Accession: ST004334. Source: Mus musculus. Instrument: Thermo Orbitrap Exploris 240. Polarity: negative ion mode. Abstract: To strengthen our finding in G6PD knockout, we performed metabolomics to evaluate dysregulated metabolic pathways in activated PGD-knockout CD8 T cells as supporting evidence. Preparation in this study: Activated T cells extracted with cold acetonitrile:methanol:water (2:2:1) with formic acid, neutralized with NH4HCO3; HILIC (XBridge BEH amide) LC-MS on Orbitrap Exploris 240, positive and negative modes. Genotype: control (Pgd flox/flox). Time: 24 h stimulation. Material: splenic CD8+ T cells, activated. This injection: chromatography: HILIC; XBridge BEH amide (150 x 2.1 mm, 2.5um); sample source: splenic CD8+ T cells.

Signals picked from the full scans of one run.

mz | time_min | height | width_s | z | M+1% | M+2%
235.954 | 2.67 | 1.3e5 | 12 | - | - | -
285.752 | 2.67 | 9.7e4 | 16 | - | - | -
287.750 | 2.67 | 8.7e4 | 16 | - | - | -
299.685 | 2.67 | 6.5e4 | 6 | - | - | -
546.272 | 2.67 | 5.3e4 | 5 | - | - | -
181.050 | 2.67 | 4.2e4 | 5 | - | - | -
315.254 | 2.67 | 4.1e4 | 7 | - | - | -
283.754 | 2.67 | 3.8e4 | 16 | - | - | -
194.906 | 2.69 | 4.6e5 | 11 | - | - | -
135.045 | 2.69 | 2.5e5 | 7 | - | - | -
272.883 | 2.69 | 1.7e5 | 10 | - | - | -
241.039 | 2.69 | 1.3e5 | 5 | - | - | -
254.882 | 2.69 | 1.3e5 | 12 | - | - | -
144.046 | 2.69 | 1.1e5 | 5 | - | - | -
252.884 | 2.69 | 9.6e4 | 12 | - | - | -
349.103 | 2.69 | 5.5e4 | 5 | - | - | -
419.352 | 2.69 | 5.1e4 | 4 | - | - | -
236.953 | 2.69 | 4.8e4 | 15 | - | - | -
137.025 | 2.69 | 4.7e4 | 5 | - | - | -
225.113 | 2.69 | 4.6e4 | 7 | - | - | -
289.747 | 2.69 | 4.5e4 | 16 | - | - | -
479.374 | 2.69 | 4.4e4 | 4 | - | - | -
358.991 | 2.69 | 3.6e4 | 8 | - | - | -
377.232 | 2.69 | 3.5e4 | 10 | - | - | -
216.854 | 2.69 | 3.0e4 | 7 | - | - | -
273.883 | 2.69 | 2.7e4 | 8 | - | - | -
121.030 | 2.71 | 5.6e5 | 5 | - | - | -
76.970 | 2.71 | 4.9e5 | 22 | - | - | -
641.211 | 2.71 | 2.8e5 | 5 | 1 | 32 | -
208.105 | 2.71 | 2.6e5 | 4 | - | - | -
88.040 | 2.71 | 2.6e5 | 13 | - | - | -
202.079 | 2.71 | 2.1e5 | 4 | 1 | 13 | -
188.075 | 2.71 | 1.4e5 | 6 | - | - | -
429.191 | 2.71 | 1.2e5 | 4 | - | - | -
96.977 | 2.71 | 1.0e5 | 18 | - | - | -
321.100 | 2.71 | 1.0e5 | 5 | 2 | 32 | -
249.023 | 2.71 | 8.2e4 | 5 | - | - | -
336.899 | 2.71 | 8.0e4 | 10 | 1 | 21 | -
432.311 | 2.71 | 7.2e4 | 5 | - | - | -
117.929 | 2.71 | 7.0e4 | 12 | - | - | -
304.681 | 2.71 | 7.0e4 | 10 | - | - | -
489.213 | 2.71 | 6.8e4 | 5 | - | - | -
307.100 | 2.71 | 6.7e4 | 4 | - | - | -
195.906 | 2.71 | 6.4e4 | 10 | - | - | -
563.233 | 2.71 | 5.7e4 | 5 | - | - | -
306.678 | 2.71 | 5.6e4 | 8 | - | - | -
302.683 | 2.71 | 5.1e4 | 7 | - | - | -
453.168 | 2.71 | 4.8e4 | 4 | - | - | -
393.146 | 2.71 | 4.6e4 | 4 | - | - | -
145.069 | 2.71 | 4.5e4 | 4 | - | - | -
276.932 | 2.71 | 4.4e4 | 11 | - | - | -
439.999 | 2.71 | 4.2e4 | 9 | - | - | -
313.931 | 2.71 | 4.1e4 | 10 | - | - | -
232.925 | 2.71 | 3.9e4 | 10 | - | - | -
198.954 | 2.71 | 3.5e4 | 12 | - | - | -
329.650 | 2.71 | 3.3e4 | 4 | - | - | -
370.125 | 2.71 | 2.8e4 | 7 | - | - | -
283.275 | 2.71 | 2.8e4 | 12 | - | - | -
338.929 | 2.71 | 2.7e4 | 12 | - | - | -
377.002 | 2.71 | 2.6e4 | 9 | - | - | -
299.027 | 2.72 | 4.6e5 | 5 | - | - | -
667.191 | 2.72 | 2.4e5 | 7 | 1 | 28 | -
380.031 | 2.72 | 2.1e5 | 5 | 1 | 19 | -
180.842 | 2.72 | 1.6e5 | 15 | - | - | -
329.094 | 2.72 | 1.3e5 | 7 | - | - | -
392.088 | 2.72 | 7.8e4 | 5 | - | - | -
407.036 | 2.72 | 6.8e4 | 4 | - | - | -
300.026 | 2.72 | 6.7e4 | 5 | - | - | -
301.024 | 2.72 | 4.7e4 | 5 | - | - | -
417.903 | 2.72 | 4.2e4 | 11 | - | - | -
201.906 | 2.72 | 3.8e4 | 11 | - | - | -
481.077 | 2.72 | 3.7e4 | 5 | - | - | -
209.082 | 2.72 | 3.5e4 | 5 | - | - | -
433.331 | 2.72 | 3.1e4 | 5 | - | - | -
333.593 | 2.74 | 3.3e5 | 10 | - | - | -
129.092 | 2.74 | 2.4e5 | 8 | - | - | -
181.087 | 2.74 | 1.4e5 | 4 | - | - | -
334.090 | 2.74 | 5.8e4 | 9 | 2 | 37 | -
474.134 | 2.74 | 3.8e4 | 6 | - | - | -
283.092 | 2.74 | 3.4e4 | 14 | - | - | -
174.058 | 2.76 | 1.6e5 | 6 | - | - | -
166.984 | 2.76 | 7.3e4 | 47 | - | - | -
296.082 | 2.76 | 3.2e4 | 5 | - | - | -
80.917 | 2.77 | 6.0e5 | 6 | - | - | -
387.037 | 2.77 | 4.4e5 | 7 | 1 | 13 | 104
178.844 | 2.77 | 1.8e5 | 14 | - | - | -
445.186 | 2.77 | 8.1e4 | 8 | 1 | 26 | -
204.066 | 2.77 | 7.4e4 | 5 | - | - | -
351.032 | 2.77 | 6.0e4 | 8 | - | - | -
363.046 | 2.77 | 5.5e4 | 3 | - | - | -
105.936 | 2.77 | 2.8e4 | 14 | - | - | -
293.645 | 2.79 | 5.2e5 | 4 | 2 | 27 | -
229.135 | 2.79 | 3.9e5 | 9 | 1 | 12 | -
234.358 | 2.79 | 3.1e5 | 5 | 3 | 37 | -
746.514 | 2.79 | 2.7e5 | 6 | 1 | 51 | -
267.091 | 2.79 | 1.6e5 | 6 | - | - | -
200.075 | 2.79 | 1.2e5 | 5 | - | - | -
233.093 | 2.79 | 1.1e5 | 9 | - | - | -
772.529 | 2.79 | 6.2e4 | 6 | - | - | -
615.232 | 2.79 | 4.9e4 | 6 | - | - | -
748.530 | 2.81 | 1.7e5 | 42 | - | - | -
255.114 | 2.81 | 1.0e5 | 7 | - | - | -
324.432 | 2.81 | 7.7e4 | 4 | 3 | 38 | -
353.232 | 2.81 | 7.5e4 | 6 | - | - | -
131.071 | 2.81 | 2.8e4 | 10 | - | - | -
262.579 | 2.82 | 6.1e5 | 4 | 2 | 22 | -
277.166 | 2.82 | 6.0e5 | 4 | 1 | 7 | -
192.049 | 2.82 | 5.4e5 | 4 | - | - | -
289.119 | 2.82 | 3.5e5 | 4 | - | - | -
312.291 | 2.82 | 3.5e5 | 5 | - | - | -
313.079 | 2.82 | 2.9e5 | 4 | - | - | -
722.514 | 2.82 | 2.8e5 | 41 | - | - | -
232.069 | 2.82 | 2.5e5 | 3 | - | - | -
279.081 | 2.82 | 2.4e5 | 4 | - | - | -
485.282 | 2.82 | 2.2e5 | 14 | 1 | 32 | -
487.151 | 2.82 | 2.0e5 | 4 | 2 | 53 | -
339.093 | 2.82 | 1.3e5 | 3 | - | - | -
242.176 | 2.82 | 1.2e5 | 4 | - | - | -
171.103 | 2.82 | 1.2e5 | 7 | - | - | -
284.260 | 2.82 | 1.1e5 | 4 | - | - | -
293.161 | 2.82 | 1.0e5 | 5 | - | - | -
297.047 | 2.82 | 9.8e4 | 4 | - | - | -
293.176 | 2.82 | 7.9e4 | 6 | - | - | -
337.133 | 2.82 | 7.6e4 | 5 | - | - | -
84.009 | 2.82 | 7.6e4 | 5 | - | - | -
373.044 | 2.82 | 7.5e4 | 4 | - | - | -
465.144 | 2.82 | 6.6e4 | 4 | - | - | -
329.234 | 2.82 | 6.1e4 | 5 | - | - | -
302.985 | 2.82 | 5.6e4 | 5 | - | - | -
185.118 | 2.82 | 5.3e4 | 7 | - | - | -
469.143 | 2.82 | 5.1e4 | 4 | - | - | -
313.239 | 2.82 | 4.5e4 | 4 | - | - | -
91.055 | 2.82 | 4.4e4 | 4 | - | - | -
187.097 | 2.82 | 4.3e4 | 11 | - | - | -
301.166 | 2.82 | 4.1e4 | 4 | - | - | -
243.124 | 2.82 | 4.0e4 | 9 | - | - | -
201.113 | 2.82 | 3.6e4 | 11 | - | - | -
508.122 | 2.82 | 3.5e4 | 6 | - | - | -
282.280 | 2.82 | 3.5e4 | 8 | - | - | -
229.144 | 2.82 | 3.3e4 | 3 | - | - | -
173.118 | 2.82 | 3.2e4 | 7 | - | - | -
183.103 | 2.82 | 3.2e4 | 8 | - | - | -
259.119 | 2.82 | 3.1e4 | 8 | - | - | -
187.134 | 2.82 | 3.0e4 | 8 | - | - | -
199.098 | 2.82 | 2.8e4 | 18 | - | - | -
213.077 | 2.82 | 2.7e4 | 9 | - | - | -
85.029 | 2.84 | 5.2e5 | 7 | - | - | -
429.627 | 2.84 | 4.6e5 | 4 | 2 | 44 | -
480.309 | 2.84 | 3.0e5 | 5 | 1 | 29 | -
86.025 | 2.84 | 2.8e5 | 4 | - | - | -
452.277 | 2.84 | 2.8e5 | 5 | 1 | 26 | -
91.022 | 2.84 | 2.8e5 | 43 | - | - | -
738.509 | 2.84 | 2.7e5 | 37 | 1 | 47 | -
764.526 | 2.84 | 2.6e5 | 39 | 1 | 54 | 67
225.008 | 2.84 | 2.4e5 | 5 | - | - | -
762.509 | 2.84 | 2.3e5 | 22 | 1 | 48 | -
342.095 | 2.84 | 2.0e5 | 4 | - | - | -
509.146 | 2.84 | 2.0e5 | 4 | 2 | 55 | -
478.293 | 2.84 | 1.9e5 | 5 | - | - | -
448.306 | 2.84 | 1.4e5 | 4 | - | - | -
436.283 | 2.84 | 1.4e5 | 4 | - | - | -
409.235 | 2.84 | 1.3e5 | 6 | 1 | 19 | -
179.091 | 2.84 | 1.2e5 | 3 | - | - | -
178.051 | 2.84 | 1.1e5 | 4 | - | - | -
788.525 | 2.84 | 1.0e5 | 38 | 1 | 49 | 64
296.296 | 2.84 | 1.0e5 | 4 | - | - | -
500.278 | 2.84 | 9.0e4 | 3 | - | - | -
604.327 | 2.84 | 9.0e4 | 4 | - | - | -
435.251 | 2.84 | 8.8e4 | 5 | - | - | -
885.551 | 2.84 | 8.2e4 | 15 | - | - | -
160.044 | 2.84 | 7.6e4 | 4 | - | - | -
500.140 | 2.84 | 7.4e4 | 4 | - | - | -
464.314 | 2.84 | 7.4e4 | 4 | - | - | -
599.321 | 2.84 | 6.9e4 | 4 | - | - | -
568.362 | 2.84 | 6.1e4 | 4 | - | - | -
285.207 | 2.84 | 6.1e4 | 5 | - | - | -
698.558 | 2.84 | 5.6e4 | 5 | - | - | -
596.678 | 2.84 | 5.5e4 | 4 | - | - | -
736.494 | 2.84 | 5.1e4 | 5 | - | - | -
857.520 | 2.84 | 5.0e4 | 8 | - | - | -
268.265 | 2.84 | 4.9e4 | 6 | - | - | -
714.509 | 2.84 | 4.3e4 | 18 | - | - | -
597.305 | 2.84 | 3.8e4 | 4 | - | - | -
630.342 | 2.84 | 3.8e4 | 4 | - | - | -
157.087 | 2.84 | 3.4e4 | 8 | - | - | -
171.066 | 2.84 | 3.3e4 | 12 | - | - | -
89.941 | 2.84 | 3.1e4 | 9 | - | - | -
457.235 | 2.84 | 2.8e4 | 7 | - | - | -
317.160 | 2.84 | 2.7e4 | 4 | - | - | -
842.556 | 2.86 | 5.6e5 | 22 | 1 | 56 | -
582.342 | 2.86 | 4.5e5 | 6 | 1 | 28 | -
792.540 | 2.86 | 3.6e5 | 24 | 1 | 47 | -
818.556 | 2.86 | 3.2e5 | 25 | 1 | 50 | -
868.571 | 2.86 | 3.0e5 | 20 | 1 | 55 | -
554.347 | 2.86 | 2.1e5 | 6 | 1 | 28 | -
202.079 | 2.86 | 2.1e5 | 26 | - | - | -
866.556 | 2.86 | 1.9e5 | 6 | 1 | 61 | -
582.378 | 2.86 | 1.7e5 | 5 | 1 | 29 | -
570.342 | 2.86 | 1.6e5 | 5 | 1 | 27 | -
133.087 | 2.86 | 1.6e5 | 37 | - | - | -
